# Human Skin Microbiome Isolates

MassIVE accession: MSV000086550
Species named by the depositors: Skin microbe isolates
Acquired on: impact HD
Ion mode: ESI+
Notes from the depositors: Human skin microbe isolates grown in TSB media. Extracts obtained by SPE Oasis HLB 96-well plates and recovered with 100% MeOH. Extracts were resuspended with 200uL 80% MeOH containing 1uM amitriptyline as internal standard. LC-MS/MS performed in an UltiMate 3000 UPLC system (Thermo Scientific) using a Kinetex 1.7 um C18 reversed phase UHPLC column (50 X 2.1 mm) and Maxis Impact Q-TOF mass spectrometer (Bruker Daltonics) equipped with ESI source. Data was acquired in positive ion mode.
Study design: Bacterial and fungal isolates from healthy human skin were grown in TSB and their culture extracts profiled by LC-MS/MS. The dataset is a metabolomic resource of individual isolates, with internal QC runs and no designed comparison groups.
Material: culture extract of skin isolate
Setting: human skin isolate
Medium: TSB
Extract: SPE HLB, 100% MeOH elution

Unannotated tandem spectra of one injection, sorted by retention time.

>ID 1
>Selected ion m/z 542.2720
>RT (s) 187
M/Z	Int.
264.128	175
263.124	999
226.139	197
217.118	145
197.109	214
169.113	390
129.077	224
120.054	180
84.049	244
70.032	303

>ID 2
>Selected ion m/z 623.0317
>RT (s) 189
M/Z	Int.
623.032	967
558.015	340
540.004	999
477.985	391
475.989	248
455.982	204
415.966	136
413.971	151
393.964	266
331.944	145

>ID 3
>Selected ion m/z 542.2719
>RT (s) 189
M/Z	Int.
264.130	211
263.124	999
226.137	239
169.113	449
166.066	157
136.051	316
129.077	228
120.053	192
84.050	255
70.032	238

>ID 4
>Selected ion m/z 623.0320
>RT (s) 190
M/Z	Int.
623.031	999
558.015	343
540.004	998
477.985	390
475.989	264
455.982	219
415.966	154
413.971	158
393.963	257
331.944	153

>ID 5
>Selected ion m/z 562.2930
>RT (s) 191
M/Z	Int.
536.284	184
326.161	94
264.129	150
263.125	999
226.139	165
217.117	74
166.065	117
129.077	93
120.055	158
70.032	115

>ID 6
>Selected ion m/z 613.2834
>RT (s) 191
M/Z	Int.
613.283	999
548.264	346
547.761	518
525.255	145
524.759	244
502.742	201
498.224	239
475.222	195
263.127	326
181.077	167

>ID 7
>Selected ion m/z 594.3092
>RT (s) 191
M/Z	Int.
544.276	221
434.198	236
278.137	253
263.125	999
226.102	432
209.075	279
181.077	250
169.112	219
115.060	208
70.032	196

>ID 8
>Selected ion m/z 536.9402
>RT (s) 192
M/Z	Int.
389.178	153
264.129	158
263.125	999
245.113	130
226.139	275
169.113	274
136.051	159
129.077	282
84.050	198
70.032	220

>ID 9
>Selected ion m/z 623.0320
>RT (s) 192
M/Z	Int.
623.031	999
558.015	319
540.004	987
477.986	389
475.989	220
455.983	196
415.966	141
413.970	139
393.963	231
331.944	107

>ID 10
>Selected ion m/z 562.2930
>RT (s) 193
M/Z	Int.
536.285	159
373.216	120
326.159	129
264.129	152
263.126	999
226.138	170
217.117	93
166.066	119
120.054	268
70.032	121

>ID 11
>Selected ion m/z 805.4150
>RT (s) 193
M/Z	Int.
805.415	347
633.332	76
389.177	161
264.128	156
263.125	999
240.119	110
226.138	91
209.073	84
166.064	107
84.049	90

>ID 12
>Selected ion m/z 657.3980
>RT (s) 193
M/Z	Int.
459.254	41
361.186	276
360.183	999
264.128	77
263.125	470
199.126	155
197.110	50
195.094	34
171.129	79
169.113	44
